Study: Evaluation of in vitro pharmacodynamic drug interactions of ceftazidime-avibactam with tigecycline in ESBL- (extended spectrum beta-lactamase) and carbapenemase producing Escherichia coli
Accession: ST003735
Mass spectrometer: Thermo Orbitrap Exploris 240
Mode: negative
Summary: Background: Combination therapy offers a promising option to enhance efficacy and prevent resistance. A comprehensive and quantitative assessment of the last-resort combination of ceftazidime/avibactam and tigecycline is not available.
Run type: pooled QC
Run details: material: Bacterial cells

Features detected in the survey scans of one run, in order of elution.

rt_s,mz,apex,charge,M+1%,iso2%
709,117.0195,1.6e6,-,-,-
709,221.8007,1.0e6,-,-,-
709,172.9581,2.1e5,-,-,-
711,132.8680,1.3e6,-,-,-
712,123.9022,1.4e6,-,-,-
712,174.0410,5.3e5,1,9,-
712,73.0296,2.0e6,-,-,-
712,146.9662,1.3e6,-,-,-
712,145.0508,1.1e5,-,-,-
715,99.0089,5.6e5,-,-,-
715,89.0245,4.9e5,-,-,-
716,127.0014,3.8e5,-,-,-
717,216.8305,1.1e5,-,-,-
717,221.0046,1.0e5,-,-,-
717,146.9662,1.3e6,-,-,-
717,214.8331,3.0e5,-,-,-
717,106.0412,2.0e5,-,-,-
717,179.0384,1.8e5,-,-,-
718,316.9661,1.6e5,-,-,-
719,201.9972,9.9e5,1,6,2
719,279.0100,2.1e5,-,-,-
719,276.0524,1.1e5,-,-,-
719,214.9180,1.1e5,-,-,-
719,61.0182,2.0e6,-,-,-
719,216.9448,1.3e6,1,5,2
719,99.0089,1.2e6,1,4,-
719,257.0281,9.4e5,1,8,-
719,273.0020,1.9e5,1,10,-
719,199.0227,1.6e5,-,-,-
719,397.0373,1.0e5,-,-,-
720,171.0066,2.7e5,-,-,-
720,300.9920,1.4e5,1,17,-
720,217.9449,1.3e5,1,16,-
722,401.0164,2.0e5,1,14,-
722,194.9061,2.1e6,-,-,-
722,212.8350,3.2e5,-,-,-
723,229.0120,2.4e5,-,-,-
724,156.9911,4.2e5,-,-,-
724,125.9004,5.2e5,-,-,-
724,235.9538,1.2e5,-,-,-
725,145.0144,1.5e6,1,5,-
725,347.0404,3.0e5,1,14,-
725,96.9698,1.2e5,-,-,-
725,134.8948,1.5e6,-,-,-
725,101.0245,6.0e5,1,5,-
725,83.0252,4.0e5,-,-,-
725,170.8335,3.4e5,1,5,45
725,247.8432,1.3e5,-,-,-
725,245.8452,1.3e5,-,-,-
726,628.0562,4.1e5,1,19,5
726,158.9393,3.3e5,-,-,-
726,302.5338,3.0e5,2,21,-
726,168.8365,1.8e5,-,-,-
726,644.0301,1.3e5,1,24,-
727,116.9287,1.0e6,-,-,-
727,132.8680,1.5e6,-,-,-
728,278.0007,1.1e5,-,-,-
730,106.0412,4.2e5,-,-,-
730,131.0352,2.0e5,-,-,-
730,306.0500,3.1e5,1,10,-
731,243.0988,3.0e5,1,10,-
732,127.0015,3.7e5,-,-,-
733,132.8680,1.7e6,-,-,-
733,123.9022,1.3e6,-,-,-
733,172.9581,2.7e5,-,-,-
734,146.9661,1.4e6,-,-,-
734,156.9911,4.2e5,-,-,-
735,132.8680,1.8e6,-,-,-
735,83.0252,6.5e5,-,-,-
735,136.8634,4.6e5,-,-,-
736,61.0182,1.8e6,-,-,-
736,106.0412,5.2e5,-,-,-
736,247.0938,1.7e5,1,11,-
737,60.0174,2.3e6,-,-,-
738,194.9060,2.1e6,-,-,-
738,83.0252,5.1e5,-,-,-
738,89.0245,4.9e5,-,-,-
738,127.0014,3.6e5,-,-,-
738,250.9818,1.4e5,-,-,-
739,136.8634,5.2e5,-,-,-
739,196.9945,1.2e5,-,-,-
741,562.0482,1.4e5,1,19,-
741,313.9313,1.2e5,-,-,-
742,208.9348,2.6e5,-,-,-
742,606.0745,2.1e5,1,22,-
742,117.9288,1.2e5,-,-,-
742,273.1207,7.1e5,1,11,-
742,155.0020,5.9e5,-,-,-
742,393.5422,3.2e5,2,27,-
742,179.0383,1.9e5,-,-,-
742,255.1101,1.5e5,1,16,-
742,383.5485,1.1e5,2,38,-
743,132.8680,2.0e6,-,-,-
743,134.8652,9.4e5,-,-,-
743,136.8634,5.0e5,-,-,-
743,766.1076,1.7e5,-,-,-
744,136.8918,4.4e5,-,-,-
745,233.0781,1.9e6,1,7,-
745,236.9530,1.2e6,1,3,3
745,165.0195,3.4e5,-,-,-
745,129.0195,2.8e5,-,-,-
745,78.9591,2.4e5,-,-,-
745,246.9553,2.2e5,-,-,-
745,237.9531,1.7e5,-,-,-
745,61.0182,1.9e6,-,-,-
745,272.8834,1.8e6,-,-,-
745,195.9060,1.5e6,1,9,2
745,192.9116,5.4e5,-,-,-
745,273.8833,3.1e5,1,12,-
745,350.8612,2.1e5,1,23,-
745,314.9305,1.4e5,-,-,-
745,216.8540,1.2e5,-,-,-
745,274.8803,1.1e5,-,-,-
746,182.9971,2.7e5,-,-,-
747,106.0412,9.6e5,1,5,-
747,65.0146,4.9e5,-,-,-
747,245.1145,2.2e5,1,13,-
747,91.0303,1.7e5,-,-,-
747,60.0174,2.3e6,-,-,-
749,132.8680,8.8e5,-,-,-
749,314.9057,3.5e5,-,-,-
749,176.9361,2.1e6,-,-,-
749,61.0182,1.9e6,-,-,-
749,197.8952,1.5e6,1,11,-
749,78.9591,1.5e6,-,-,-
749,178.8845,1.3e6,-,-,-
749,174.9471,7.3e5,-,-,-
749,231.0988,4.4e5,1,12,-
749,292.9236,4.4e5,-,-,-
749,216.9286,3.3e5,-,-,-
749,296.8203,3.1e5,1,20,6
749,412.8829,2.5e5,-,-,-
749,334.8800,2.2e5,-,-,-
749,178.9729,2.2e5,-,-,-
749,213.0882,1.9e5,-,-,-
749,198.9181,1.5e5,-,-,-
749,179.8847,1.4e5,1,14,-
749,158.9256,1.2e5,-,-,-
750,254.9134,5.1e5,-,-,-
750,236.9028,1.9e5,-,-,-
750,330.8796,1.2e5,-,-,-
750,329.0759,1.0e5,-,-,-
750,132.8680,8.2e5,-,-,-
750,194.9008,6.5e5,-,-,-
750,278.9498,1.7e5,-,-,-
750,354.8392,1.2e5,-,-,-
752,141.0171,2.2e6,-,-,-
752,434.8648,1.2e5,-,-,-
752,232.9025,1.2e5,-,-,-
752,61.0181,1.8e6,-,-,-
754,152.9865,9.7e5,1,3,5
754,314.8803,1.7e5,-,-,-
754,116.9287,4.2e5,-,-,-
754,136.8633,2.3e5,-,-,-
755,336.8877,1.2e5,-,-,-
757,352.8501,3.5e5,-,-,-
757,147.0301,1.5e6,-,-,-
757,106.0412,5.7e5,-,-,-
757,234.9139,1.5e5,-,-,-
757,274.8803,1.2e5,-,-,-
758,272.8834,1.5e6,-,-,-
758,273.8833,2.9e5,1,20,7
758,350.8611,2.0e5,1,28,-
758,314.9305,1.4e5,1,20,-
759,136.8633,2.3e5,-,-,-
759,252.9244,1.4e5,-,-,-
759,116.9287,6.6e5,-,-,-
759,196.9048,1.5e5,-,-,-
759,216.8540,1.0e5,-,-,-
760,274.8724,2.0e6,-,-,-
760,195.9060,1.5e6,-,-,-
760,178.8845,5.6e5,-,-,-
760,62.7837,3.7e5,-,-,-
760,268.9162,1.4e5,-,-,-
761,89.0245,5.9e5,-,-,-
761,275.8723,2.7e5,1,11,-
761,523.9996,1.2e5,-,-,-
762,62.7838,8.3e5,-,-,-
762,587.0298,4.6e5,1,16,6
762,158.9393,3.4e5,-,-,-
762,196.9024,1.9e5,1,20,-
762,603.0038,1.5e5,1,16,-
762,685.0063,1.5e5,1,19,-
762,664.9730,1.4e5,1,21,-
762,545.9813,1.1e5,-,-,-
762,123.9022,1.3e6,-,-,-
762,87.0089,1.2e5,-,-,-
763,132.8680,1.2e6,-,-,-
763,73.0296,4.8e5,-,-,-
763,136.8634,3.0e5,-,-,-
763,448.0047,2.1e5,1,14,-
763,133.9919,1.5e5,-,-,-
764,96.9697,2.1e6,-,-,-
764,61.0182,2.0e6,-,-,-
764,191.0200,1.1e6,-,-,-
764,259.0226,2.1e5,-,-,-
765,192.9116,5.3e5,-,-,-
765,618.0856,5.2e5,1,18,6
765,217.0832,1.4e5,-,-,-
765,196.9101,1.3e5,-,-,-
765,125.9004,4.7e5,-,-,-
765,420.0223,1.6e5,-,-,-
765,421.9706,1.4e5,-,-,-
765,251.0038,1.1e5,-,-,-
766,233.0781,5.4e5,1,9,-
766,73.0296,4.0e5,-,-,-
766,168.9815,1.3e5,-,-,-
768,121.0297,2.1e5,-,-,-
769,106.0412,2.4e5,-,-,-
770,246.0276,2.2e5,-,-,-
771,261.0382,1.3e6,1,6,1
771,116.9287,8.1e5,-,-,-
771,165.0195,4.1e5,1,11,-
771,219.0625,2.4e5,1,9,10
771,269.0129,2.0e5,-,-,-
771,200.9865,1.2e5,-,-,-
772,61.0183,1.7e6,-,-,-
772,124.0198,1.8e5,-,-,-
772,96.9697,1.1e6,-,-,-
772,138.9709,1.4e5,-,-,-
773,154.9658,1.2e5,-,-,-
774,141.0171,2.2e6,-,-,-
774,125.9004,4.6e5,-,-,-
775,338.5446,1.7e6,2,21,-
775,678.0952,4.9e5,1,22,8
775,73.0296,4.3e5,-,-,-
775,136.8634,2.3e5,-,-,-
775,122.9800,1.8e5,-,-,-
775,124.9826,1.1e5,-,-,-
775,349.5357,1.2e5,2,25,-
776,259.0226,1.7e5,-,-,-
777,179.0384,1.7e5,-,-,-
777,115.0038,1.4e6,1,4,-
777,89.0245,4.8e5,1,4,-
777,71.0139,4.4e5,-,-,-
778,60.0174,2.3e6,1,2,-
778,136.8634,2.2e5,-,-,-
780,60.0174,2.2e6,-,-,-
780,173.0093,2.8e5,-,-,-
780,289.0332,2.9e5,1,8,-
781,61.0181,1.8e6,-,-,-
781,134.8950,9.7e5,-,-,-
781,73.0296,4.2e5,-,-,-
782,125.9004,4.6e5,-,-,-
782,147.0301,5.7e5,-,-,-
782,136.8634,2.7e5,-,-,-
783,116.9287,7.9e5,-,-,-
784,129.0195,4.9e5,-,-,-
784,61.0182,1.8e6,-,-,-
784,123.9023,1.2e6,1,1,-
785,173.0093,1.1e6,1,6,-
785,89.0245,4.9e5,-,-,-
785,127.0014,3.1e5,-,-,-
785,85.0296,1.8e5,-,-,-
785,374.0635,1.6e5,2,26,-
785,111.0089,1.1e5,-,-,-
785,362.0515,8.8e5,1,11,2
785,189.0520,3.4e5,1,7,-
785,601.1625,1.1e5,1,23,-
786,132.8680,1.1e6,-,-,-
786,639.1091,1.1e6,1,26,5
786,235.9538,2.2e5,-,-,-
787,136.8634,3.0e5,-,-,-
787,73.0296,3.9e5,-,-,-
787,242.1513,1.3e5,1,20,-
789,132.8680,1.1e6,-,-,-
791,60.0173,2.3e6,-,-,-
791,89.0245,4.9e5,-,-,-
791,136.8633,2.7e5,-,-,-
791,210.9319,1.8e5,-,-,-
792,61.0182,1.8e6,-,-,-
792,60.0173,2.2e6,-,-,-
792,125.9004,4.4e5,-,-,-
792,424.9776,1.1e5,1,12,-
793,402.9957,8.9e5,1,10,3
794,83.0252,6.4e5,-,-,-
794,106.0412,5.2e5,1,5,-
794,65.0146,3.5e5,-,-,-
794,179.0384,2.0e5,-,-,-
795,208.9348,4.9e5,-,-,-
795,73.0296,4.3e5,-,-,-
795,136.8634,3.2e5,-,-,-
795,313.9313,2.0e5,-,-,-
795,423.0307,1.2e5,-,-,-
795,132.8680,1.2e6,-,-,-
795,156.9911,3.8e5,-,-,-
796,61.0182,1.8e6,-,-,-
796,146.9662,3.6e5,-,-,-
796,286.9122,1.8e5,-,-,-
797,136.8633,2.8e5,-,-,-
797,60.0174,2.1e6,-,-,-
797,89.0245,4.8e5,-,-,-
797,127.0015,2.9e5,-,-,-
797,232.9249,1.2e5,-,-,-
798,141.0171,2.1e6,-,-,-
799,460.2055,1.1e5,1,18,-
800,61.0183,1.7e6,-,-,-
800,278.0007,1.8e5,-,-,-
800,250.9818,2.3e5,-,-,-
801,89.0245,5.1e5,-,-,-
803,73.0296,4.3e5,-,-,-
803,182.9218,1.3e5,-,-,-
804,531.2424,2.2e6,1,21,4
804,553.2243,2.1e5,1,25,-
805,141.0171,1.9e6,-,-,-
805,73.0296,4.0e5,1,5,-
806,132.8680,1.2e6,-,-,-
806,116.9287,1.0e6,-,-,-
806,125.9004,4.8e5,-,-,-
807,96.9602,2.2e6,-,-,-
807,241.0581,8.7e5,1,9,-
807,89.0245,5.2e5,-,-,-
807,259.0226,4.8e5,1,7,-
807,106.0412,3.7e5,-,-,-
807,237.9531,1.9e5,1,13,-
808,195.9061,2.0e6,1,9,2
808,236.9531,1.4e6,1,3,2
808,174.9377,1.0e6,-,-,-
808,192.9117,6.7e5,-,-,-
808,196.8951,3.8e5,-,-,-
808,158.9394,3.2e5,-,-,-
808,339.0257,2.1e5,-,-,-
808,274.8726,1.8e5,-,-,-
808,138.9709,1.8e5,-,-,-
808,265.1481,1.4e5,1,18,-
808,247.8432,1.4e5,-,-,-
809,191.0200,8.6e5,1,7,-
809,252.9150,4.1e5,-,-,-
809,136.8634,3.1e5,-,-,-
809,98.9560,2.3e5,-,-,-
809,273.8912,1.7e5,1,24,-
809,194.9275,1.3e5,-,-,-
809,216.8540,1.2e5,-,-,-
809,194.9015,1.1e5,-,-,-
809,149.0094,1.1e5,-,-,-
809,216.9097,1.1e5,-,-,-
809,311.1690,1.3e5,1,27,-
810,196.9028,2.6e5,-,-,-
810,245.8452,1.4e5,-,-,-
810,169.8339,1.3e5,-,-,-
810,89.0245,4.7e5,-,-,-
811,167.8370,1.6e5,-,-,-
812,132.8681,1.2e6,-,-,-
812,73.0296,4.2e5,-,-,-
812,116.9287,1.1e6,-,-,-
812,106.0412,4.4e5,1,4,-
812,172.8304,3.0e5,1,10,39
814,170.8335,6.0e5,-,-,-
814,386.0169,1.3e5,-,-,-
814,89.0245,4.9e5,-,-,-
814,168.8365,3.7e5,-,-,-
816,117.9289,1.1e5,-,-,-
817,258.0386,2.2e5,-,-,-
819,89.0245,4.9e5,-,-,-
819,313.9313,2.2e5,-,-,-
820,132.8681,1.1e6,-,-,-
822,60.0174,2.2e6,1,3,-
822,61.0182,1.8e6,-,-,-
822,134.8951,9.1e5,-,-,-
822,184.9859,6.4e5,1,5,-
822,210.9319,2.5e5,-,-,-
823,208.9349,6.3e5,-,-,-
823,235.9538,2.4e5,-,-,-
823,286.9122,2.0e5,-,-,-
823,517.2269,1.1e5,1,22,-
824,136.8634,2.7e5,-,-,-
824,168.8365,2.6e5,-,-,-
825,132.8681,1.1e6,-,-,-
825,250.9818,2.7e5,1,4,38
825,146.9662,2.4e5,-,-,-
825,278.0008,1.8e5,-,-,-
825,232.9249,1.3e5,-,-,-
827,60.0174,2.2e6,-,-,-
827,73.0296,4.0e5,-,-,-
827,127.0015,2.7e5,-,-,-
828,132.8681,1.2e6,-,-,-
829,136.8634,2.8e5,-,-,-
830,60.0174,2.2e6,-,-,-
830,179.0384,1.9e5,-,-,-
831,808.6232,2.0e5,3,111,-
831,73.0296,4.1e5,-,-,-
831,429.0885,3.3e5,1,12,9
831,340.1132,2.3e5,1,14,-
834,274.1411,3.2e5,1,14,-
836,123.9023,1.2e6,-,-,-
836,155.0020,7.3e5,-,-,-
836,125.9005,4.8e5,-,-,-
836,469.1204,1.9e6,1,18,4
836,106.0412,4.3e5,-,-,-
837,61.0182,2.0e6,-,-,-
837,191.0200,6.7e5,-,-,-
837,132.8681,1.5e6,-,-,-
837,134.8651,7.8e5,-,-,-
837,427.1243,5.1e5,1,16,-
837,134.8663,3.8e5,-,-,-
837,489.0936,2.8e5,1,28,-
837,149.0094,1.7e5,-,-,-
837,97.2931,1.0e5,-,-,-
838,411.1505,1.0e6,1,16,3
838,445.0882,7.0e5,1,15,37
